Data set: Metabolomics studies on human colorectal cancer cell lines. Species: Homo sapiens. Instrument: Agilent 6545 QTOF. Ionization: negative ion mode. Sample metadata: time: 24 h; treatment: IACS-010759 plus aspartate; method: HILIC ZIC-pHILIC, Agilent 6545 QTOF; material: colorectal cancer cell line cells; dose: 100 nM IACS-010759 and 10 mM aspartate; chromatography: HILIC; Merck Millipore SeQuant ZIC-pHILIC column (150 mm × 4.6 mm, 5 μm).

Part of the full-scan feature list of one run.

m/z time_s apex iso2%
538.087 125 1.0e4 -
147.008 125 7.4e3 -
516.075 125 4.2e3 -
110.000 125 2.9e3 -
224.021 126 1.1e4 -
547.080 126 1.0e4 -
138.034 126 1.0e4 -
206.010 126 1.0e4 -
208.025 126 9.7e3 -
653.080 126 9.6e3 -
325.047 126 9.2e3 -
282.043 126 9.1e3 -
251.030 126 8.9e3 -
707.600 126 8.5e3 -
525.576 126 8.4e3 -
852.180 126 8.2e3 -
477.755 126 8.2e3 -
853.172 126 7.8e3 -
687.123 126 7.5e3 -
238.051 126 7.5e3 -
669.112 126 7.4e3 -
405.071 126 7.2e3 -
199.088 126 7.2e3 -
121.029 126 6.6e3 -
816.156 126 6.5e3 -
303.113 126 6.3e3 -
688.115 126 6.3e3 -
472.060 126 6.1e3 -
345.085 126 6.0e3 -
773.151 126 4.6e3 -
562.584 126 4.6e3 -
504.070 126 4.1e3 -
1007.001 126 4.1e3 -
405.092 126 4.1e3 -
725.113 126 4.1e3 -
626.115 126 4.1e3 -
121.043 126 3.4e3 -
555.110 126 3.2e3 -
124.988 126 3.1e3 -
456.084 126 3.1e3 -
744.117 126 2.7e3 -
457.069 127 5.1e3 -
94.005 127 2.5e3 -
197.010 127 2.2e3 -
347.125 127 8.1e3 -
538.114 127 6.6e3 -
483.737 127 6.5e3 -
343.056 127 5.8e3 -
268.029 127 4.9e3 -
158.010 127 3.5e3 -
395.079 127 2.7e3 -
271.071 127 2.7e3 -
118.016 127 2.3e3 -
268.009 128 7.8e3 -
273.041 128 2.7e3 -
250.976 128 2.2e3 -
225.005 129 7.5e3 -
254.042 129 3.3e3 -
188.036 129 2.4e3 -
139.999 130 3.7e3 -
209.009 130 3.2e3 -
467.072 130 3.0e3 -
316.044 130 2.9e3 -
245.004 130 2.8e3 -
325.067 130 2.5e3 -
88.988 130 2.7e3 -
344.999 131 3.5e3 -
507.588 131 3.3e3 -
240.999 131 2.3e3 -
408.568 131 2.1e3 -
112.015 132 2.8e3 -
560.900 134 6.1e3 -
254.002 134 3.9e3 -
251.033 136 5.1e3 -
562.899 136 3.0e3 -
478.062 136 2.7e3 -
164.999 140 2.9e3 -
218.015 140 2.6e3 -
562.872 140 5.6e3 -
181.006 140 3.1e3 -
281.002 141 3.4e3 -
807.990 141 2.9e3 -
457.070 141 2.2e3 -
331.001 141 2.1e3 -
295.002 142 2.2e3 -
147.026 144 2.5e3 -
394.998 145 3.1e3 -
251.051 145 2.1e3 -
444.996 146 3.2e3 -
225.003 146 2.1e3 -
469.944 147 2.9e3 -
141.924 147 2.6e3 -
325.203 148 3.1e3 -
224.020 148 2.4e3 -
234.987 149 2.7e3 -
247.458 150 4.1e3 -
437.088 150 2.6e3 -
508.112 150 2.0e3 -
416.112 150 5.4e3 -
326.187 150 2.1e3 -
